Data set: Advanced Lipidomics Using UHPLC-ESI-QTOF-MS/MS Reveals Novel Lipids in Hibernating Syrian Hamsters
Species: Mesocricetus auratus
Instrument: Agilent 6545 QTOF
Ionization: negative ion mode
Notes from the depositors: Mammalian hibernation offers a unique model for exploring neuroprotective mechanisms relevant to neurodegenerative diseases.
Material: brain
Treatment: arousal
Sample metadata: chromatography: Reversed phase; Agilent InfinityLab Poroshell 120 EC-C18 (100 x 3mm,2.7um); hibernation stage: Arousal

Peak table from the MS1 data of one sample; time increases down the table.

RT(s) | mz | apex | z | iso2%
566 | 580.395 | 3.2e3 | - | -
567 | 983.018 | 1.9e3 | - | -
568 | 724.527 | 6.3e3 | 1 | -
568 | 755.483 | 2.3e3 | - | -
568 | 876.546 | 1.6e3 | - | -
568 | 751.546 | 1.5e3 | 1 | -
568 | 848.541 | 1.7e3 | 1 | -
568 | 102.974 | 9.5e2 | - | -
569 | 1064.599 | 5.1e3 | 1 | 18
569 | 815.563 | 2.5e3 | - | -
569 | 858.548 | 1.5e3 | - | -
570 | 922.575 | 1.6e3 | - | -
570 | 859.469 | 1.5e3 | 1 | 18
570 | 1146.602 | 1.5e3 | 1 | 24
570 | 756.486 | 1.1e3 | - | -
570 | 814.559 | 4.9e3 | - | -
570 | 837.486 | 1.0e3 | 1 | -
571 | 620.524 | 1.2e3 | - | -
572 | 760.527 | 3.7e3 | 1 | 25
573 | 1550.115 | 2.1e3 | 1 | 59
574 | 644.314 | 1.1e3 | - | -
574 | 888.517 | 1.5e3 | - | -
574 | 897.538 | 1.1e3 | - | -
575 | 874.547 | 5.5e3 | - | -
575 | 875.526 | 2.2e3 | - | -
575 | 584.293 | 1.1e3 | 1 | -
576 | 960.605 | 2.7e3 | - | -
576 | 1036.547 | 3.7e3 | 1 | -
576 | 807.593 | 2.9e3 | 1 | 25
576 | 1582.083 | 2.1e3 | 1 | 56
576 | 666.296 | 1.3e3 | - | -
576 | 858.590 | 1.0e3 | - | -
576 | 726.318 | 9.8e2 | - | -
577 | 744.598 | 5.2e3 | 1 | 15
577 | 1604.065 | 1.7e3 | 1 | 55
577 | 894.524 | 1.1e3 | 1 | 53
577 | 898.536 | 3.3e3 | 1 | -
577 | 830.613 | 1.7e3 | 1 | -
577 | 804.619 | 1.5e3 | - | -
577 | 781.578 | 1.1e3 | - | -
578 | 782.572 | 1.6e3 | 1 | -
578 | 848.497 | 1.5e3 | - | -
578 | 961.608 | 1.3e3 | - | -
578 | 421.297 | 1.2e3 | - | -
578 | 810.603 | 1.2e3 | 1 | -
578 | 512.352 | 1.2e3 | - | -
579 | 912.532 | 9.4e2 | 1 | -
579 | 780.575 | 2.5e3 | - | -
579 | 1118.549 | 1.3e3 | - | -
580 | 986.620 | 5.6e3 | 1 | 25
580 | 1008.610 | 3.1e3 | - | -
580 | 399.269 | 2.0e3 | - | -
580 | 736.528 | 9.7e2 | 1 | -
580 | 926.608 | 7.3e3 | - | -
581 | 908.625 | 2.0e3 | 1 | -
581 | 1068.623 | 1.3e3 | 1 | -
581 | 523.451 | 3.1e3 | 1 | -
581 | 1090.611 | 1.6e3 | - | -
582 | 927.612 | 3.8e3 | 1 | -
582 | 601.513 | 1.1e3 | - | -
582 | 815.599 | 9.6e2 | - | -
583 | 880.528 | 4.1e3 | 1 | -
583 | 599.544 | 3.9e3 | - | -
583 | 1009.613 | 1.9e3 | 1 | -
584 | 962.532 | 1.7e3 | 1 | -
585 | 952.613 | 1.7e3 | - | -
585 | 813.627 | 9.6e2 | - | -
586 | 950.609 | 7.7e3 | 1 | -
586 | 1032.612 | 3.2e3 | 1 | -
587 | 816.556 | 2.3e3 | 1 | -
587 | 1114.614 | 1.4e3 | 1 | 41
588 | 519.284 | 1.2e3 | 1 | -
588 | 892.528 | 1.4e3 | - | -
588 | 121.029 | 1.4e3 | - | -
589 | 347.010 | 1.4e3 | - | -
590 | 983.017 | 1.8e3 | - | -
590 | 876.622 | 1.6e3 | 1 | -
591 | 757.601 | 2.4e3 | - | -
591 | 596.544 | 1.5e3 | 1 | -
591 | 152.991 | 4.6e3 | - | -
592 | 748.527 | 3.9e3 | 1 | -
592 | 387.025 | 2.3e3 | - | -
592 | 756.598 | 4.3e3 | - | -
592 | 724.528 | 3.4e3 | 1 | 17
593 | 806.529 | 9.3e2 | 1 | -
593 | 816.617 | 1.3e3 | - | -
594 | 469.027 | 1.3e3 | - | -
594 | 770.613 | 1.2e3 | 1 | -
594 | 595.541 | 3.5e3 | - | -
594 | 873.629 | 2.5e3 | - | -
594 | 806.589 | 2.3e3 | - | -
594 | 793.633 | 1.3e3 | 1 | -
594 | 158.938 | 1.1e3 | - | -
595 | 511.016 | 1.2e3 | - | -
595 | 895.621 | 1.0e3 | 1 | -
595 | 180.939 | 1.0e3 | - | -
596 | 826.542 | 1.9e3 | - | -
596 | 874.632 | 1.8e3 | - | -
596 | 955.633 | 1.1e3 | 1 | -
596 | 817.622 | 1.0e3 | - | -
596 | 792.630 | 4.5e3 | - | -
597 | 593.019 | 1.0e3 | - | -
597 | 826.544 | 2.4e3 | 1 | -
597 | 724.302 | 9.6e2 | - | -
598 | 894.617 | 1.6e3 | - | -
598 | 223.019 | 1.1e3 | - | -
598 | 642.299 | 9.6e2 | - | -
599 | 1070.549 | 1.5e3 | - | -
599 | 827.523 | 1.2e3 | - | -
599 | 988.547 | 3.1e3 | 1 | -
600 | 825.546 | 8.3e3 | - | -
600 | 906.544 | 6.4e3 | 1 | 20
600 | 773.577 | 1.9e3 | 1 | -
600 | 185.081 | 1.2e3 | - | -
600 | 699.518 | 1.1e3 | - | -
601 | 823.560 | 7.7e3 | - | -
601 | 664.281 | 1.6e3 | - | -
602 | 715.527 | 2.0e3 | - | -
603 | 319.230 | 2.0e3 | - | -
603 | 1511.085 | 1.3e3 | 1 | -
603 | 1532.066 | 1.2e3 | 1 | -
603 | 664.513 | 1.4e3 | - | -
603 | 970.535 | 9.8e2 | - | -
604 | 737.531 | 1.1e3 | 1 | -
604 | 912.498 | 1.0e3 | 1 | -
604 | 712.527 | 1.0e3 | - | -
604 | 874.536 | 3.3e3 | - | -
604 | 550.519 | 2.4e3 | 1 | -
604 | 1510.082 | 1.2e3 | - | -
605 | 613.515 | 3.1e3 | 1 | -
605 | 824.497 | 1.6e3 | - | -
605 | 956.539 | 1.4e3 | 1 | -
605 | 586.496 | 1.2e3 | 1 | -
605 | 644.314 | 1.1e3 | - | -
605 | 736.527 | 2.4e3 | - | -
605 | 864.519 | 1.8e3 | 1 | -
605 | 408.283 | 1.6e3 | - | -
605 | 870.522 | 1.3e3 | - | -
605 | 756.554 | 1.1e3 | 1 | -
606 | 1534.081 | 2.7e3 | 1 | 39
606 | 1556.065 | 2.2e3 | 1 | 50
606 | 726.317 | 1.1e3 | - | -
606 | 873.538 | 1.0e3 | - | -
606 | 1012.547 | 4.8e3 | 1 | 22
606 | 905.621 | 2.2e3 | - | -
606 | 946.532 | 1.0e3 | - | -
607 | 305.214 | 3.6e3 | - | -
607 | 851.529 | 2.3e3 | - | -
607 | 666.296 | 1.9e3 | - | -
607 | 1052.628 | 1.8e3 | - | -
608 | 904.618 | 4.1e3 | - | -
608 | 865.612 | 2.5e3 | - | -
608 | 875.539 | 1.9e3 | - | -
608 | 944.609 | 9.4e2 | - | -
608 | 932.548 | 2.3e3 | - | -
608 | 642.566 | 1.5e3 | 1 | -
608 | 584.293 | 1.4e3 | 1 | -
608 | 278.186 | 1.3e3 | - | -
609 | 1094.549 | 2.4e3 | 1 | -
609 | 774.543 | 2.1e3 | - | -
609 | 852.525 | 9.4e2 | - | -
609 | 970.626 | 8.0e3 | 1 | 22
609 | 785.569 | 1.1e3 | - | -
610 | 850.574 | 4.1e3 | 1 | 11
610 | 471.333 | 1.8e3 | - | -
610 | 795.615 | 1.3e3 | - | -
610 | 893.628 | 1.1e3 | - | -
611 | 1053.631 | 1.2e3 | - | -
611 | 764.580 | 5.9e3 | 1 | -
611 | 750.543 | 4.3e3 | - | -
611 | 842.596 | 3.3e3 | - | -
611 | 782.569 | 2.1e3 | 1 | -
611 | 813.622 | 2.1e3 | - | -
611 | 636.543 | 1.1e3 | - | -
611 | 774.603 | 1.1e3 | - | -
612 | 728.603 | 5.1e3 | 1 | 15
612 | 794.612 | 2.7e3 | - | -
612 | 860.553 | 1.3e3 | 1 | -
612 | 804.631 | 1.1e3 | - | -
612 | 640.551 | 1.2e3 | - | -
612 | 775.609 | 9.6e2 | - | -
613 | 468.281 | 3.3e3 | - | -
613 | 870.624 | 2.1e3 | 1 | 27
613 | 843.600 | 1.7e3 | - | -
613 | 770.565 | 1.5e3 | - | -
613 | 775.546 | 1.1e3 | - | -
613 | 996.616 | 9.7e2 | - | -
614 | 803.627 | 2.0e3 | - | -
614 | 580.530 | 1.7e3 | 1 | -
614 | 825.619 | 1.1e3 | - | -
614 | 643.525 | 1.4e3 | 1 | -
614 | 616.506 | 9.5e2 | - | -
615 | 751.546 | 2.4e3 | - | -
615 | 832.547 | 1.2e3 | - | -
615 | 824.615 | 2.2e3 | - | -
616 | 624.556 | 4.6e3 | 1 | 12
617 | 151.995 | 2.7e3 | - | -
618 | 777.583 | 1.2e3 | - | -
618 | 627.530 | 9.7e2 | 1 | -
619 | 806.590 | 4.0e3 | 1 | 16
619 | 225.160 | 3.9e3 | - | -
619 | 101.060 | 9.9e2 | - | -
619 | 172.956 | 9.2e2 | - | -
620 | 792.552 | 4.8e3 | 1 | -
620 | 695.545 | 1.5e3 | - | -
622 | 776.579 | 2.4e3 | - | -
622 | 158.938 | 1.1e3 | - | -
622 | 782.614 | 2.1e3 | 1 | -
622 | 176.948 | 1.1e3 | - | -
623 | 469.026 | 2.1e3 | 1 | -
623 | 156.942 | 1.1e3 | - | -
623 | 797.588 | 1.3e3 | - | -
624 | 149.978 | 1.8e3 | - | -
625 | 183.004 | 1.1e3 | - | -
626 | 102.964 | 1.2e3 | - | -
626 | 796.585 | 2.6e3 | - | -
627 | 182.970 | 1.0e3 | - | -
628 | 409.404 | 3.7e3 | - | -
629 | 765.528 | 1.9e3 | - | -
629 | 1044.623 | 9.8e2 | 1 | -
629 | 305.022 | 2.4e3 | - | -
629 | 170.832 | 1.3e3 | - | -
629 | 843.544 | 1.2e3 | - | -
630 | 962.620 | 3.0e3 | 1 | -
630 | 511.016 | 2.2e3 | - | -
630 | 147.004 | 1.7e3 | - | -
631 | 808.629 | 1.8e3 | 1 | -
631 | 387.025 | 2.9e3 | - | -
631 | 593.019 | 1.8e3 | 1 | -
631 | 989.638 | 9.5e2 | - | -
632 | 800.624 | 2.2e3 | - | -
632 | 146.967 | 1.4e3 | - | -
632 | 180.974 | 1.2e3 | - | -
633 | 988.635 | 1.9e3 | - | -
633 | 801.627 | 1.2e3 | - | -
633 | 675.020 | 9.2e2 | - | -
634 | 172.997 | 9.9e2 | - | -
635 | 347.010 | 2.6e3 | - | -
635 | 116.972 | 1.0e3 | - | -
635 | 168.835 | 1.0e3 | - | -
635 | 803.599 | 1.4e3 | - | -
636 | 228.938 | 1.1e3 | - | -
636 | 119.923 | 2.4e3 | - | -
637 | 143.991 | 1.4e3 | - | -
637 | 429.013 | 1.2e3 | - | -
637 | 142.019 | 9.5e2 | - | -
637 | 1006.008 | 1.2e3 | - | -
637 | 172.830 | 1.0e3 | - | -
638 | 640.534 | 1.0e3 | - | -
638 | 636.556 | 6.0e3 | 1 | 14
638 | 834.612 | 1.4e3 | - | -
639 | 914.611 | 2.5e3 | 1 | -
639 | 639.531 | 2.0e3 | - | -
640 | 802.595 | 1.9e3 | - | -
640 | 891.596 | 1.6e3 | - | -
641 | 833.549 | 2.9e3 | - | -
641 | 832.606 | 8.3e3 | 1 | -
642 | 778.595 | 3.5e3 | 1 | -
642 | 914.549 | 2.4e3 | - | -
642 | 996.611 | 1.2e3 | 1 | -
643 | 832.546 | 5.4e3 | - | -
643 | 410.407 | 1.2e3 | - | -
643 | 471.280 | 1.1e3 | - | -
643 | 674.512 | 2.4e3 | 1 | -
643 | 915.552 | 1.2e3 | 1 | -
644 | 834.545 | 1.1e3 | - | -
644 | 517.297 | 1.2e3 | - | -
644 | 996.552 | 1.2e3 | - | -
644 | 860.599 | 1.0e3 | - | -
646 | 111.004 | 2.3e3 | - | -
647 | 101.966 | 2.1e3 | - | -
648 | 793.544 | 1.5e3 | 1 | -
648 | 820.571 | 1.1e3 | 1 | -
648 | 116.928 | 2.2e3 | - | -
649 | 755.566 | 1.2e3 | 1 | -
649 | 568.298 | 1.1e3 | - | -
649 | 896.537 | 9.3e2 | - | -
649 | 869.559 | 2.7e3 | 1 | -
649 | 859.529 | 1.4e3 | - | -
649 | 132.922 | 1.3e3 | - | -
650 | 938.549 | 6.5e3 | 1 | -
650 | 818.564 | 6.4e3 | 1 | -
650 | 791.543 | 3.8e3 | - | -
650 | 964.544 | 9.9e2 | - | -
650 | 832.503 | 9.7e2 | - | -
650 | 882.541 | 1.9e3 | - | -
650 | 1102.554 | 1.7e3 | 1 | -
651 | 628.320 | 1.2e3 | 1 | -
651 | 710.323 | 1.0e3 | - | -
651 | 792.325 | 9.6e2 | - | -
651 | 1020.552 | 3.2e3 | 1 | -
651 | 650.301 | 1.7e3 | - | -
651 | 974.621 | 1.2e3 | 1 | 52
652 | 918.633 | 3.4e3 | 1 | 27
653 | 499.451 | 3.0e3 | 1 | -
653 | 732.304 | 1.1e3 | - | -
654 | 870.621 | 1.7e3 | - | -
655 | 804.556 | 1.2e3 | 1 | -
655 | 451.328 | 1.1e3 | - | -
655 | 110.007 | 1.2e3 | - | -
660 | 969.620 | 1.2e3 | - | -
661 | 828.611 | 1.9e3 | 1 | -
661 | 800.559 | 1.1e3 | 1 | -
661 | 470.277 | 3.0e3 | - | -
661 | 947.540 | 1.1e3 | - | -
661 | 884.556 | 9.8e2 | - | -
662 | 783.534 | 5.2e3 | - | -
662 | 940.563 | 3.0e3 | 1 | -
662 | 730.538 | 1.9e3 | 1 | -
662 | 703.538 | 1.3e3 | - | -
662 | 946.626 | 9.3e2 | 1 | -
662 | 972.641 | 3.9e3 | 1 | -
662 | 968.617 | 2.0e3 | - | -
663 | 858.561 | 7.8e3 | 1 | 20
663 | 864.534 | 5.8e3 | 1 | 15
663 | 906.633 | 2.5e3 | - | -
663 | 715.972 | 1.7e3 | - | -
663 | 1054.643 | 1.1e3 | - | -
663 | 527.446 | 9.3e2 | - | -
663 | 1022.565 | 1.4e3 | - | -
663 | 582.368 | 1.2e3 | - | -
663 | 1050.619 | 9.7e2 | 1 | -
663 | 785.508 | 9.2e2 | 1 | -
664 | 131.034 | 1.4e3 | - | -
664 | 805.615 | 8.0e3 | - | -
664 | 395.313 | 2.8e3 | - | -
664 | 171.065 | 1.6e3 | - | -
664 | 907.637 | 1.5e3 | - | -
665 | 784.535 | 1.5e3 | - | -
665 | 1028.539 | 1.4e3 | 1 | -
665 | 482.297 | 1.1e3 | - | -
665 | 455.277 | 1.1e3 | - | -
665 | 946.537 | 2.4e3 | - | -
666 | 841.603 | 4.6e3 | - | -
666 | 887.617 | 2.6e3 | - | -
666 | 844.580 | 2.0e3 | 1 | -
666 | 521.274 | 1.7e3 | - | -
667 | 468.281 | 5.4e3 | - | -
667 | 519.285 | 1.2e3 | - | -
667 | 867.599 | 1.4e3 | 1 | -
668 | 842.607 | 2.7e3 | - | -
668 | 1098.625 | 1.7e3 | - | -
668 | 817.560 | 1.1e3 | - | -
669 | 850.545 | 3.5e3 | 1 | 95
669 | 1472.148 | 1.8e3 | 1 | 51
669 | 1076.638 | 1.0e3 | 1 | -
669 | 870.645 | 8.2e3 | - | -
669 | 994.641 | 6.9e3 | 1 | 20
669 | 1016.623 | 4.3e3 | 1 | 19
669 | 815.618 | 2.6e3 | - | -
669 | 888.628 | 2.1e3 | 1 | -
669 | 854.577 | 2.0e3 | - | -
669 | 269.211 | 1.7e3 | - | -
669 | 1140.614 | 1.2e3 | 1 | -
669 | 1055.889 | 1.1e3 | - | -
669 | 812.570 | 9.6e2 | 1 | -
669 | 665.546 | 9.5e2 | - | -
669 | 1542.234 | 9.5e2 | 1 | -
670 | 768.553 | 6.0e3 | 1 | -
670 | 898.676 | 5.9e3 | 1 | 18
670 | 874.557 | 4.9e3 | 1 | -
670 | 1048.805 | 4.2e3 | 1 | 24
670 | 934.620 | 4.0e3 | 1 | 27
670 | 1111.823 | 1.4e3 | 1 | -
670 | 1564.179 | 1.1e3 | 1 | -
670 | 915.634 | 9.9e2 | - | -
670 | 1062.821 | 3.4e3 | 1 | 32
670 | 1096.804 | 2.9e3 | 1 | 30
670 | 1082.790 | 2.6e3 | 1 | 29
670 | 869.647 | 1.8e3 | - | -
670 | 956.560 | 1.7e3 | 1 | -
670 | 1068.774 | 1.0e3 | 1 | -
670 | 874.626 | 1.0e3 | 1 | -
670 | 795.613 | 9.6e2 | - | -
671 | 996.009 | 5.4e3 | 1 | -
671 | 871.648 | 4.1e3 | 1 | -
671 | 1076.835 | 2.7e3 | 1 | 27
671 | 1054.884 | 1.5e3 | - | -
671 | 187.096 | 1.2e3 | - | -
671 | 1026.854 | 1.0e3 | - | -
671 | 1110.819 | 2.2e3 | - | -
671 | 703.567 | 1.1e3 | - | -
672 | 1090.847 | 1.6e3 | 1 | -
672 | 271.227 | 1.2e3 | - | -
672 | 915.650 | 1.1e3 | - | -
672 | 756.554 | 1.0e3 | 1 | -
673 | 876.558 | 3.1e3 | - | -
673 | 1074.821 | 3.0e3 | 1 | -
673 | 960.634 | 2.5e3 | 1 | -
673 | 1042.638 | 2.5e3 | 1 | -
673 | 1054.555 | 2.5e3 | - | -
673 | 1122.821 | 2.3e3 | 1 | 38
673 | 1102.852 | 1.9e3 | 1 | 33
673 | 1108.806 | 1.8e3 | 1 | -
673 | 1136.837 | 1.5e3 | 1 | -
673 | 880.593 | 1.4e3 | - | -
673 | 1080.901 | 1.1e3 | - | -
673 | 842.632 | 7.5e3 | 1 | 18
673 | 928.582 | 6.5e3 | 1 | -
673 | 896.660 | 5.7e3 | 1 | -
